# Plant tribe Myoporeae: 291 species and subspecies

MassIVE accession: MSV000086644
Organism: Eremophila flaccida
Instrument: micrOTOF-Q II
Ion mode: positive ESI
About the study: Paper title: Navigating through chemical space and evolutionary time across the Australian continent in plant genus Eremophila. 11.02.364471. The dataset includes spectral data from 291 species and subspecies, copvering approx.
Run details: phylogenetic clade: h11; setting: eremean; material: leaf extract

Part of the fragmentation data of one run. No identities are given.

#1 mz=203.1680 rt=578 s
67.0538/35.6|79.0549/30.8|81.0705/26.7|91.0536/38.8|93.0711/36.1|95.0854/31.9|105.0699/92.6|119.0854/100.0|133.0998/27.7|147.1154/61.4

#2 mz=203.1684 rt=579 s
67.0531/37.1|81.0694/47.4|91.0535/34.6|105.0701/96.0|109.1021/32.7|119.0855/100.0|123.1178/29.9|133.1002/27.9|145.1013/31.8|147.1180/49.0

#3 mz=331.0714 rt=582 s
107.0493/21.3|149.0231/48.0|153.0186/100.0|154.0187/11.1|215.0708/66.7|216.0747/11.7|243.0649/84.8|244.0673/18.1|271.0600/38.8|316.0570/37.5

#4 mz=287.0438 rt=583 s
68.9988/7.5|103.0561/5.9|139.0023/24.6|215.0666/4.4|223.0394/10.3|225.0614/5.1|241.0507/100.0|242.0542/16.8|243.0608/4.8|269.0451/12.9

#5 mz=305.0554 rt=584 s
139.0008/10.0|197.0594/23.5|213.0537/43.9|215.0715/44.9|225.0553/44.3|241.0503/100.0|242.0514/18.9|243.0661/13.0|259.0636/22.0|269.0437/13.2

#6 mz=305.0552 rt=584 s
197.0607/18.8|213.0559/52.6|215.0702/37.0|223.0454/10.9|225.0530/42.8|241.0501/100.0|242.0539/17.0|243.0640/15.1|259.0627/21.0|269.0461/14.1

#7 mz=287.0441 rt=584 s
68.9965/7.4|139.0043/20.4|223.0376/9.3|225.0587/4.1|241.0503/100.0|242.0548/15.4|269.0451/17.3

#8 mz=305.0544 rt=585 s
105.0331/12.7|197.0614/13.7|213.0542/48.3|215.0691/41.8|225.0546/40.7|241.0499/100.0|242.0496/14.9|243.0662/12.0|259.0600/29.0|269.0437/13.0

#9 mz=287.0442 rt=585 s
68.9959/5.0|103.0529/4.4|139.0023/17.9|213.0534/4.7|223.0394/6.3|225.0566/6.2|241.0500/100.0|242.0523/13.4|269.0431/12.0

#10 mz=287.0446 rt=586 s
139.0026/16.2|223.0389/7.6|241.0500/100.0|242.0533/12.4|269.0446/11.7

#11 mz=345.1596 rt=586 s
89.0430/4.2|105.0690/4.5|117.0349/5.4|133.1034/5.3|145.0292/33.5|177.0539/100.0|178.0568/14.5|332.0596/7.4

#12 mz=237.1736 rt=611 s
97.0666/14.1|109.1009/18.2|111.0806/54.6|121.1001/18.8|147.1153/31.7|163.1101/21.1|189.1282/47.3|204.1505/76.2|219.1756/100.0|220.1741/15.3

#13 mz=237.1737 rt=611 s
93.0690/12.1|97.0648/20.1|105.0712/18.5|111.0805/66.6|147.1212/17.2|163.1117/20.3|189.1259/29.9|204.1521/59.3|219.1739/100.0|220.1756/12.6

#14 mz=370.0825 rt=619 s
93.0802/4.6|107.0483/5.3|190.9954/11.3|205.0101/9.0|265.0500/17.9|293.0446/100.0|294.0431/20.9

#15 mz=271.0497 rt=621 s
68.9994/88.6|103.0511/46.4|105.0345/88.6|123.0068/100.0|153.0164/47.4|159.1128/34.5|215.0678/30.4|225.0516/34.5|241.0564/48.4|253.0489/33.5

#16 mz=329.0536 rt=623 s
165.0196/29.6|166.9969/42.2|169.0125/100.0|215.0708/91.3|225.0562/20.5|243.0646/93.7|271.0611/64.9|298.0457/25.7|315.0499/29.4|316.0585/37.0

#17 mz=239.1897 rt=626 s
81.0716/39.6|93.0692/45.4|95.0863/100.0|105.0701/46.2|107.0863/62.8|109.1021/61.1|119.0876/43.8|121.1008/32.8|133.1001/39.5|147.1177/71.5

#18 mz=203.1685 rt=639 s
81.0697/27.9|91.0553/27.8|93.0711/18.2|95.0855/48.4|105.0697/100.0|107.0874/29.3|109.1033/25.1|119.0862/69.9|133.1003/38.4|147.1164/74.2

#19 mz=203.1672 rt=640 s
81.0737/34.5|91.0544/36.8|93.0700/28.0|95.0857/32.7|105.0701/100.0|107.0870/22.4|109.0997/29.2|119.0852/67.5|133.1022/45.5|147.1173/82.9

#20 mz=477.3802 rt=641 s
81.0691/4.5|147.1182/13.3|163.1433/7.1|203.1786/100.0|204.1809/16.6|221.1900/23.4|222.1946/5.4

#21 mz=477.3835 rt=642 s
147.1196/15.2|163.1486/5.6|203.1792/100.0|204.1801/19.1|221.1926/19.0

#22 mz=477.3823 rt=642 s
147.1172/14.8|163.1499/4.3|203.1796/100.0|204.1853/15.6|221.1917/17.4|222.1911/4.0

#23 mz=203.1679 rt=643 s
91.0546/33.1|93.0694/30.0|95.0853/35.8|105.0699/100.0|107.0857/27.1|109.1009/19.5|119.0857/61.2|133.1015/41.6|147.1171/68.3|161.1343/18.8

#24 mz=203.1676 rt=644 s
79.0538/19.5|81.0693/26.4|91.0555/26.7|95.0858/38.8|105.0705/100.0|107.0874/17.9|109.1016/18.1|119.0851/64.0|133.1013/40.8|147.1157/77.9

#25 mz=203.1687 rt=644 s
69.0684/17.4|81.0694/25.3|91.0536/21.9|95.0882/33.1|105.0700/100.0|107.0854/18.6|109.1002/21.7|119.0858/60.4|133.1014/37.2|147.1173/60.9

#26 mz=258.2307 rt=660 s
95.0855/15.1|97.1006/9.6|107.0862/10.8|109.1029/21.9|121.0999/9.9|123.1162/100.0|135.1157/60.6|136.1212/9.1|149.1328/73.3|205.1952/46.4

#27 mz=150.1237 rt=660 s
67.0540/22.9|77.0383/61.6|79.0537/55.3|81.0689/58.4|91.0543/94.3|92.0548/16.0|93.0701/100.0|95.0845/15.2|105.0700/21.3|107.0856/47.9

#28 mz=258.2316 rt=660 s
81.0683/15.9|95.0879/14.9|109.1010/41.6|121.1016/9.3|123.1168/100.0|135.1151/60.6|149.1314/84.9|150.1400/9.3|205.1956/44.2|206.1960/8.8

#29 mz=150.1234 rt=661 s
67.0538/17.1|69.0700/12.8|77.0376/44.3|79.0538/66.1|81.0693/50.3|91.0544/100.0|93.0696/97.9|95.0853/19.6|105.0684/15.8|107.0856/39.0

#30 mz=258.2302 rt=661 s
81.0701/19.5|93.0686/10.3|95.0844/21.6|107.0831/9.2|109.1002/26.6|123.1162/100.0|124.1186/12.1|135.1178/52.3|149.1318/65.2|205.1943/48.8
